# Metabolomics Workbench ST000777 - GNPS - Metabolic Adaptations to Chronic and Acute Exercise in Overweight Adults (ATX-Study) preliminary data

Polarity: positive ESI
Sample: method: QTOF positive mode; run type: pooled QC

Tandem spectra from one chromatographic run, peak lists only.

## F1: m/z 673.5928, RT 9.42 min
mz:
93.072,147.116,149.127,161.135,173.128,175.156,229.193,243.210,247.243,261.267,305.248,367.339,369.353,673.594
int:
4,12,6,3,5,5,4,6,4,8,24,14,100,74

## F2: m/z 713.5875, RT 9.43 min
mz:
183.173,439.379,440.383,467.411,468.414,495.443,496.444,523.470,524.473,552.510,713.590
int:
4,41,56,30,56,55,100,8,21,5,25

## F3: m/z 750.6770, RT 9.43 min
mz:
88.113,451.380,453.393,477.395,491.410,549.487,561.485,575.504,748.284,750.677
int:
26,1,2,2,1,1,1,1,1,100

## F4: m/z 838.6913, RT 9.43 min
mz:
184.070,311.249,337.278,493.427,517.430,519.445,523.467,541.417,543.436,551.507,565.485,569.457,571.475,573.486,593.474,593.521,597.485,599.495,599.513,601.512,601.538,621.496,623.504,625.514,655.594,721.482,761.495,761.540,773.541,779.598,791.563,803.648,820.562,821.658,836.002,838.687
int:
2,1,1,11,4,3,1,4,2,2,9,3,1,4,2,2,2,4,3,1,1,4,2,2,2,1,5,2,6,2,4,2,2,4,1,100

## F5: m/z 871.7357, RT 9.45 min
mz:
184.073,277.217,577.525,589.483,615.494,784.578,811.568,854.764,871.732
int:
2,5,8,10,17,2,2,1,100

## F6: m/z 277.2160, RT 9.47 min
mz:
79.059,98.977,110.953,133.101,156.933,157.017,158.012,162.015,163.155,216.994,217.035,217.053,217.082,217.109,221.124,277.219
int:
5,88,3,7,25,100,19,8,12,13,9,18,18,18,5,23

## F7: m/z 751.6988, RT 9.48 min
mz:
88.113,89.118,151.072,191.109,192.117,205.119,341.317,361.238,369.355,370.355,419.375,449.368,453.382,477.395,478.411,480.418,506.438,522.464,549.496,550.468,550.496,564.502,691.547,692.503
int:
100,15,5,10,3,5,5,7,5,5,4,12,4,22,18,8,4,4,26,4,29,7,8,15

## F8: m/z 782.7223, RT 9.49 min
mz:
88.113,184.074,551.507,599.501,723.490,747.635,765.636,780.100,782.721
int:
15,100,14,8,17,6,4,6,72

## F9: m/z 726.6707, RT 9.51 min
mz:
88.113,137.129,155.147,439.384,453.391,467.384,467.410,481.388,481.426,495.441,509.444,509.464,523.464,537.493,565.504,585.537,667.479,724.334,726.672
int:
12,1,1,5,13,1,18,1,19,7,7,16,6,10,2,2,1,1,100

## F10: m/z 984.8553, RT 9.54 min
mz:
88.114,601.517,649.519,673.512,687.453,899.688,899.775,915.726,924.646,924.760,925.685,967.740,984.849
int:
5,1,2,2,3,1,5,1,2,1,1,4,100

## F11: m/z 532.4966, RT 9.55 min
mz:
55.019,88.112,89.008,102.124,115.017,123.118,133.084,143.016,161.029,165.094,315.200,329.211,403.235,515.362,515.418,532.492
int:
3,3,4,5,4,7,4,33,2,3,8,38,25,42,100,81

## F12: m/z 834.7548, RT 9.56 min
mz:
88.077,88.113,184.073,313.272,521.442,521.481,523.475,524.359,535.325,535.441,537.447,547.472,549.484,549.505,551.505,561.342,561.365,561.437,561.461,575.504,577.525,603.535,651.521,775.510,775.581,817.686,817.719,832.086,832.120,834.749
int:
1,22,5,1,1,1,6,1,1,1,1,5,4,2,1,2,1,1,1,25,9,15,2,2,3,2,1,1,1,100

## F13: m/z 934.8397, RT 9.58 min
mz:
59.062,88.113,184.072,339.285,339.295,589.482,601.518,605.469,606.555,607.577,615.521,623.503,625.508,625.530,633.509,649.534,661.500,675.354,749.446,770.647,874.564,874.635,874.705,898.768,899.729,899.788,917.712,917.741,917.784,931.730
int:
5,12,11,7,5,4,10,7,5,10,5,100,11,17,24,9,5,14,5,4,5,5,7,4,6,4,16,16,5,4

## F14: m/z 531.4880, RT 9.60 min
mz:
101.110,531.485
int:
5,100

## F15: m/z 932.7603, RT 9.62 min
mz:
59.064,88.112,275.210,339.283,495.441,532.996,535.408,573.483,603.541,605.545,613.498,615.482,615.514,631.498,633.503,659.508,659.542,795.649,796.647,847.664,855.685,872.599,872.636,872.686,897.738,897.769,915.723,915.781
int:
14,11,8,10,8,16,8,22,23,88,44,22,17,100,73,12,12,29,10,99,10,41,74,44,17,39,44,29

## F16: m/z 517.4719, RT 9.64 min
mz:
166.095,359.208,472.346,480.926,517.473
int:
7,3,22,9,100

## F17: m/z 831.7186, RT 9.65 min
mz:
59.064,184.074,185.075,355.075,546.453,572.464,599.521,600.489,648.518,746.649,814.664,814.697,831.718
int:
6,4,1,1,1,1,1,3,2,3,2,3,100

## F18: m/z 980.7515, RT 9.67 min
mz:
281.054,291.233,429.086,655.493,821.686,822.629,822.682,837.640,895.684,898.704,920.566,963.728,980.760
int:
5,11,6,8,2,2,16,3,5,26,6,100,34

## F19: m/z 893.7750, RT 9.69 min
mz:
259.205,261.222,262.226,337.277,338.278,548.480,571.476,572.472,573.489,574.494,577.521,578.528,593.458,593.512,594.458,594.520,595.473,596.474,597.490,598.491,599.506,600.507,602.521,619.529,620.536,621.492,622.492,858.706,876.718,890.870
int:
3,5,4,7,4,4,6,8,10,11,6,8,3,4,4,9,29,62,45,100,19,29,4,6,14,5,5,9,75,6

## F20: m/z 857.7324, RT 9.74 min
mz:
59.062,184.076,185.073,318.246,537.472,558.470,559.459,559.495,560.469,561.494,577.504,598.492,599.482,600.501,602.509,737.442,762.501,762.523,772.654,774.531,774.562,791.541,792.556,792.572,797.469,821.612,821.672,822.581,822.704,840.648,840.716,840.728,857.726
int:
2,3,1,1,1,1,1,1,2,1,1,2,1,2,2,1,2,5,10,2,4,1,3,1,7,2,1,2,1,1,2,2,100

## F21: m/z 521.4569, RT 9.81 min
mz:
121.100,521.458
int:
4,100

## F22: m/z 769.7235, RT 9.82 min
mz:
184.067,466.391,467.401,467.420,468.384,468.416,469.417,470.419,493.430,494.426,495.434,496.411,496.437,497.442,498.454,521.445,522.443,522.463,523.440,523.462,524.468,549.487,550.478,550.500,551.480,551.498,552.499,554.515,577.503,578.521,579.522,580.527,608.556,628.530,687.566,752.663
int:
6,9,14,6,7,53,81,56,16,61,100,7,61,29,30,9,14,11,5,38,51,8,8,12,12,38,77,12,5,26,64,77,10,10,7,8

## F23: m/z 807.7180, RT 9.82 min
mz:
59.061,184.076,185.076,493.430,495.438,508.447,509.454,509.470,510.457,510.475,519.447,521.441,521.458,547.475,548.456,549.478,550.484,562.459,562.500,575.489,575.513,603.533,748.498,748.564,805.128,807.716
int:
5,16,4,9,4,2,1,1,3,4,10,3,6,12,5,2,3,2,7,3,3,2,4,4,2,100

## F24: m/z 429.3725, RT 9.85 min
mz:
102.124,137.097,165.090,177.091,187.111,205.122,429.371
int:
10,10,34,6,7,10,100

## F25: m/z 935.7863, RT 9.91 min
mz:
59.061,850.635,850.690,875.700,877.724,935.780
int:
4,1,26,4,1,100

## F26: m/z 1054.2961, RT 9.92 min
mz:
102.130,147.065,207.032,221.082,281.049,295.101,341.009,341.027,355.072,400.992,429.080,429.102,503.107,577.124,1054.296
int:
2,1,4,9,6,5,1,3,21,3,5,6,13,1,100

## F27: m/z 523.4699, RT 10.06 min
mz:
57.074,88.118,132.137,523.472
int:
1,3,6,100

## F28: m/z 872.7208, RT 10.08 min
mz:
263.237,313.275,549.488,550.491,551.490,572.477,573.488,574.491,575.504,576.510,577.516,578.522,579.526,598.493,599.503,601.518,837.732,855.742
int:
3,2,3,8,8,2,33,3,100,6,14,2,2,4,60,26,4,36

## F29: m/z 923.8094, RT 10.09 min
mz:
313.261,337.276,339.289,573.492,574.498,575.504,576.507,577.511,578.516,597.485,598.495,599.504,600.508,601.519,602.518,604.543,623.503,624.506,625.519,626.522,628.537,649.518,650.518,652.531,888.740,888.767,905.758,906.765
int:
5,4,3,4,5,12,25,20,11,4,7,25,45,24,42,5,12,25,50,91,13,12,15,6,8,5,6,100

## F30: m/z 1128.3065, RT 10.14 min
mz:
73.049,147.065,221.084,266.999,281.051,295.098,341.017,355.072,369.128,415.035,429.090,503.104,503.123,1111.312,1128.317
int:
1,1,3,1,7,1,5,13,1,1,16,8,2,3,100

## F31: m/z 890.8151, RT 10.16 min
mz:
59.061,88.113,264.266,341.300,467.372,575.506,577.517,578.508,579.533,586.605,603.537,605.546,617.518,855.769,873.744,873.771,890.808
int:
1,11,1,1,1,3,8,1,20,1,2,1,2,1,3,1,100

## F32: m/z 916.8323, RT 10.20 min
mz:
88.113,100.113,603.528,603.548,605.551,615.486,899.735,899.774,916.829
int:
16,1,2,2,20,2,1,2,100

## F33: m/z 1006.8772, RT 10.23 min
mz:
60.086,88.110,102.128,602.518,946.742,1006.877
int:
1,1,25,1,1,100

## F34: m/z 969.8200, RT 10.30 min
mz:
88.114,89.116,827.674,903.724,966.745
int:
100,7,7,8,6

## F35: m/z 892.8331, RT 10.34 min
mz:
88.113,577.510,579.532,605.542,827.668,832.756,857.698,874.838,889.992,892.829
int:
21,2,1,2,1,2,1,1,1,100

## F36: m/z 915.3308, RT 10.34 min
mz:
59.064,599.497,609.860,610.872,611.881,612.887,613.862,613.889,614.891,616.543,617.552,915.329
int:
2,1,4,41,39,23,1,7,1,2,1,100

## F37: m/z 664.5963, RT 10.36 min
mz:
149.128,161.130,163.152,203.182,233.185,243.209,247.244,257.245,367.328,367.365,369.350,495.276,496.257,496.276,577.423,608.389,647.446,664.603
int:
2,2,2,5,3,3,5,3,13,4,100,10,8,2,3,4,9,44

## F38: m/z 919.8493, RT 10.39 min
mz:
88.113,612.886,613.893,614.896,615.899,919.853
int:
4,3,40,100,19,23

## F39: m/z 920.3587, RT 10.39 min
mz:
613.892,614.896,615.900,616.901,920.361
int:
21,55,58,3,100

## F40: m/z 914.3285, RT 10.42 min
mz:
264.269,591.528,592.540,608.860,609.865,610.873,611.880,612.884,613.892,614.896,615.625,879.750,895.874,914.329
int:
1,1,1,3,36,38,26,17,7,1,1,1,7,100
